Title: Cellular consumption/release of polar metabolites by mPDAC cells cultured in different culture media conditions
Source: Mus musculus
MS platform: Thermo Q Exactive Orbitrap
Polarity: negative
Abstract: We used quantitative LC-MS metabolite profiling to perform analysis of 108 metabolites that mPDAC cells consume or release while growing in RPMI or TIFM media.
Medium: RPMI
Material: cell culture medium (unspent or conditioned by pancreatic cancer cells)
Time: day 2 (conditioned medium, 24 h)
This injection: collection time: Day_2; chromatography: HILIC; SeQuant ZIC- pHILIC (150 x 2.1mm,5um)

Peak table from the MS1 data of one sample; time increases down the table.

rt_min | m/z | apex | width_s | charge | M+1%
4.15 | 210.933 | 2.5e4 | 81 | - | -
4.17 | 270.891 | 3.6e4 | 94 | - | -
4.17 | 423.997 | 2.8e4 | 7 | - | -
4.17 | 155.036 | 2.2e4 | 12 | - | -
4.19 | 137.941 | 4.3e4 | 8 | - | -
4.19 | 115.004 | 3.9e4 | 24 | - | -
4.21 | 115.921 | 2.3e4 | 5 | - | -
4.21 | 227.999 | 2.3e4 | 12 | - | -
4.21 | 81.046 | 2.0e4 | 135 | - | -
4.21 | 119.977 | 2.0e4 | 17 | - | -
4.23 | 133.993 | 2.2e5 | 12 | - | -
4.23 | 145.052 | 1.0e5 | 13 | - | -
4.23 | 159.522 | 3.0e4 | 6 | - | -
4.23 | 144.068 | 2.0e4 | 20 | - | -
4.25 | 166.959 | 6.7e4 | 242 | - | -
4.29 | 184.969 | 4.5e4 | 209 | - | -
4.29 | 163.091 | 3.1e4 | 14 | - | -
4.29 | 485.137 | 2.9e4 | 67 | - | -
4.31 | 127.041 | 5.1e4 | 16 | - | -
4.31 | 192.035 | 4.9e4 | 29 | - | -
4.31 | 115.004 | 4.8e4 | 16 | - | -
4.31 | 175.026 | 4.6e4 | 17 | - | -
4.31 | 357.104 | 3.0e4 | 16 | - | -
4.31 | 115.921 | 2.9e4 | 12 | - | -
4.33 | 208.936 | 5.7e4 | 82 | - | -
4.33 | 213.014 | 2.0e4 | 27 | - | -
4.35 | 194.047 | 6.9e4 | 12 | - | -
4.35 | 139.005 | 2.9e4 | 24 | - | -
4.37 | 115.034 | 3.8e4 | 11 | - | -
4.37 | 255.994 | 2.6e4 | 12 | - | -
4.39 | 126.954 | 4.1e4 | 11 | - | -
4.39 | 156.068 | 2.0e4 | 68 | - | -
4.39 | 104.004 | 1.9e4 | 8 | - | -
4.41 | 212.004 | 6.7e4 | 12 | - | -
4.41 | 638.092 | 2.5e4 | 16 | - | -
4.43 | 137.992 | 2.3e4 | 8 | - | -
4.45 | 204.068 | 1.9e5 | 13 | 1 | 14
4.45 | 145.015 | 1.2e5 | 12 | - | -
4.45 | 297.919 | 2.3e4 | 24 | - | -
4.47 | 274.882 | 5.7e4 | 99 | - | -
4.47 | 159.525 | 3.4e4 | 7 | - | -
4.49 | 136.992 | 4.7e4 | 13 | - | -
4.51 | 281.110 | 6.7e4 | 15 | - | -
4.51 | 179.036 | 5.4e4 | 21 | - | -
4.53 | 350.863 | 8.7e4 | 92 | - | -
4.53 | 499.153 | 2.5e4 | 69 | - | -
4.57 | 144.050 | 2.1e5 | 16 | - | -
4.57 | 181.102 | 1.5e5 | 16 | - | -
4.57 | 159.031 | 2.7e4 | 18 | - | -
4.59 | 273.885 | 1.2e5 | 101 | - | -
4.59 | 188.067 | 3.8e4 | 18 | - | -
4.59 | 267.093 | 3.7e4 | 17 | - | -
4.63 | 189.042 | 2.2e4 | 19 | - | -
4.63 | 104.004 | 2.1e4 | 13 | - | -
4.65 | 93.010 | 1.9e4 | 41 | - | -
4.67 | 77.015 | 5.4e4 | 25 | - | -
4.67 | 173.047 | 5.4e4 | 22 | - | -
4.67 | 222.079 | 5.1e4 | 16 | - | -
4.67 | 415.981 | 3.2e4 | 17 | - | -
4.67 | 332.862 | 2.1e4 | 40 | - | -
4.67 | 186.042 | 1.9e4 | 15 | - | -
4.69 | 115.041 | 6.1e4 | 21 | - | -
4.69 | 187.063 | 4.3e4 | 19 | - | -
4.69 | 103.041 | 3.7e4 | 15 | - | -
4.71 | 294.906 | 2.3e4 | 62 | - | -
4.73 | 133.051 | 2.3e5 | 16 | - | -
4.73 | 336.901 | 9.5e4 | 86 | - | -
4.73 | 310.904 | 4.3e4 | 71 | - | -
4.73 | 540.835 | 2.2e4 | 39 | - | -
4.75 | 414.879 | 3.4e4 | 66 | - | -
4.79 | 638.108 | 2.9e4 | 16 | - | -
4.81 | 411.093 | 7.1e4 | 79 | 1 | 23
4.81 | 292.142 | 2.4e4 | 22 | - | -
4.81 | 106.004 | 2.1e4 | 29 | - | -
4.83 | 95.981 | 2.0e5 | 177 | - | -
4.83 | 227.999 | 1.3e5 | 15 | - | -
4.83 | 298.916 | 7.7e4 | 166 | - | -
4.83 | 122.968 | 6.9e4 | 240 | - | -
4.83 | 159.534 | 2.4e4 | 15 | - | -
4.83 | 440.876 | 1.9e4 | 68 | - | -
4.85 | 203.058 | 4.6e4 | 22 | - | -
4.85 | 87.002 | 2.7e4 | 13 | - | -
4.85 | 163.989 | 1.9e4 | 43 | - | -
4.87 | 90.019 | 1.8e5 | 15 | - | -
4.87 | 118.034 | 6.8e4 | 13 | - | -
4.87 | 335.905 | 3.1e4 | 59 | - | -
4.87 | 87.001 | 2.3e4 | 6 | - | -
4.87 | 191.094 | 2.2e4 | 13 | - | -
4.87 | 280.117 | 2.0e4 | 27 | - | -
4.87 | 480.868 | 2.0e4 | 64 | - | -
4.87 | 137.988 | 1.9e4 | 22 | - | -
4.89 | 141.925 | 4.2e4 | 62 | - | -
4.89 | 159.528 | 3.2e4 | 17 | - | -
4.89 | 87.018 | 3.0e4 | 6 | - | -
4.89 | 176.896 | 2.1e4 | 31 | - | -
4.89 | 100.023 | 1.9e4 | 15 | - | -
4.91 | 87.013 | 6.4e4 | 6 | - | -
4.91 | 86.025 | 4.9e4 | 18 | - | -
4.91 | 115.004 | 3.2e4 | 18 | - | -
4.91 | 337.901 | 2.9e4 | 46 | - | -
4.91 | 80.001 | 2.7e4 | 13 | - | -
4.93 | 89.014 | 4.5e4 | 15 | - | -
4.93 | 116.960 | 2.1e4 | 85 | - | -
4.93 | 143.977 | 2.0e4 | 17 | - | -
4.95 | 143.917 | 6.6e4 | 70 | - | -
4.95 | 330.864 | 2.0e4 | 31 | - | -
4.97 | 75.009 | 2.2e5 | 13 | - | -
4.97 | 95.981 | 2.1e5 | 19 | - | -
4.97 | 185.014 | 7.3e4 | 10 | - | -
4.97 | 132.013 | 5.7e4 | 12 | - | -
4.97 | 389.094 | 4.0e4 | 22 | - | -
4.97 | 865.172 | 2.2e4 | 30 | - | -
5.01 | 135.946 | 6.1e4 | 105 | - | -
5.01 | 267.093 | 4.7e4 | 19 | - | -
5.01 | 398.876 | 2.8e4 | 32 | - | -
5.01 | 112.972 | 2.0e4 | 14 | - | -
5.01 | 335.042 | 2.0e4 | 10 | - | -
5.03 | 284.943 | 1.4e5 | 13 | - | -
5.05 | 177.042 | 1.1e5 | 21 | - | -
5.05 | 254.884 | 9.2e4 | 86 | - | -
5.05 | 188.941 | 8.1e4 | 172 | - | -
5.05 | 142.052 | 3.9e4 | 19 | - | -
5.05 | 358.883 | 3.4e4 | 26 | - | -
5.05 | 362.921 | 2.8e4 | 11 | - | -
5.05 | 351.863 | 2.7e4 | 88 | - | -
5.05 | 115.922 | 2.7e4 | 55 | - | -
5.05 | 257.927 | 2.1e4 | 70 | - | -
5.05 | 104.004 | 2.1e4 | 11 | - | -
5.05 | 343.066 | 1.9e4 | 64 | - | -
5.09 | 409.088 | 2.1e4 | 11 | - | -
5.11 | 252.886 | 8.0e4 | 87 | - | -
5.11 | 400.057 | 3.9e4 | 14 | - | -
5.11 | 157.088 | 2.6e4 | 23 | - | -
5.11 | 281.072 | 2.3e4 | 12 | - | -
5.11 | 450.986 | 2.0e4 | 18 | - | -
5.13 | 277.020 | 7.2e4 | 19 | - | -
5.13 | 392.072 | 6.2e4 | 13 | - | -
5.13 | 159.530 | 3.0e4 | 14 | - | -
5.13 | 638.111 | 2.6e4 | 18 | - | -
5.13 | 113.037 | 2.2e4 | 21 | - | -
5.13 | 322.080 | 1.9e4 | 20 | - | -
5.15 | 148.045 | 2.8e4 | 11 | - | -
5.15 | 144.031 | 2.7e4 | 16 | - | -
5.15 | 400.871 | 1.9e4 | 59 | - | -
5.17 | 149.048 | 5.4e4 | 14 | - | -
5.17 | 424.005 | 2.7e4 | 7 | - | -
5.17 | 313.933 | 2.2e4 | 23 | - | -
5.19 | 84.952 | 2.0e5 | 5 | - | -
5.19 | 401.102 | 3.5e4 | 16 | - | -
5.19 | 236.095 | 2.6e4 | 17 | - | -
5.19 | 168.051 | 2.0e4 | 114 | - | -
5.21 | 326.127 | 2.1e5 | 19 | 1 | 19
5.21 | 500.092 | 2.4e4 | 11 | - | -
5.21 | 226.132 | 2.0e4 | 14 | - | -
5.21 | 417.049 | 1.9e4 | 25 | - | -
5.25 | 76.971 | 1.3e5 | 42 | - | -
5.25 | 134.037 | 6.5e4 | 14 | - | -
5.25 | 129.020 | 4.6e4 | 54 | - | -
5.25 | 115.004 | 3.2e4 | 11 | - | -
5.25 | 104.004 | 2.3e4 | 10 | - | -
5.27 | 77.015 | 7.2e4 | 37 | - | -
5.27 | 311.097 | 4.4e4 | 12 | - | -
5.27 | 82.952 | 2.5e4 | 13 | - | -
5.29 | 302.067 | 7.3e4 | 13 | - | -
5.29 | 337.896 | 3.4e4 | 11 | - | -
5.29 | 304.064 | 2.2e4 | 11 | - | -
5.31 | 159.524 | 3.4e4 | 12 | - | -
5.31 | 125.901 | 2.4e4 | 10 | - | -
5.35 | 243.083 | 1.4e5 | 18 | - | -
5.35 | 259.917 | 9.0e4 | 17 | - | -
5.35 | 188.899 | 8.3e4 | 11 | - | -
5.35 | 553.840 | 2.2e4 | 6 | - | -
5.37 | 336.896 | 2.0e5 | 14 | - | -
5.37 | 190.896 | 5.8e4 | 10 | - | -
5.37 | 153.088 | 5.4e4 | 18 | - | -
5.37 | 316.889 | 4.0e4 | 16 | - | -
5.37 | 318.885 | 2.2e4 | 17 | - | -
5.39 | 145.025 | 6.2e4 | 22 | - | -
5.39 | 335.898 | 6.1e4 | 16 | - | -
5.39 | 85.030 | 4.4e4 | 85 | - | -
5.39 | 144.956 | 4.2e4 | 17 | - | -
5.39 | 178.943 | 2.8e4 | 16 | - | -
5.39 | 321.088 | 2.3e4 | 17 | - | -
5.39 | 221.156 | 2.0e4 | 135 | - | -
5.41 | 327.026 | 1.1e5 | 12 | - | -
5.41 | 189.042 | 4.8e4 | 17 | - | -
5.41 | 329.023 | 4.2e4 | 10 | - | -
5.41 | 412.877 | 3.7e4 | 18 | - | -
5.41 | 351.135 | 2.5e4 | 13 | - | -
5.41 | 662.406 | 2.0e4 | 34 | - | -
5.43 | 130.052 | 6.2e4 | 22 | - | -
5.43 | 115.004 | 3.7e4 | 12 | - | -
5.43 | 336.056 | 3.5e4 | 11 | - | -
5.43 | 667.923 | 2.0e4 | 8 | - | -
5.45 | 135.069 | 1.2e5 | 18 | - | -
5.45 | 147.046 | 6.5e4 | 14 | - | -
5.45 | 243.064 | 3.7e4 | 14 | - | -
5.45 | 179.086 | 2.9e4 | 14 | - | -
5.45 | 104.004 | 2.0e4 | 6 | - | -
5.47 | 133.062 | 9.6e4 | 14 | - | -
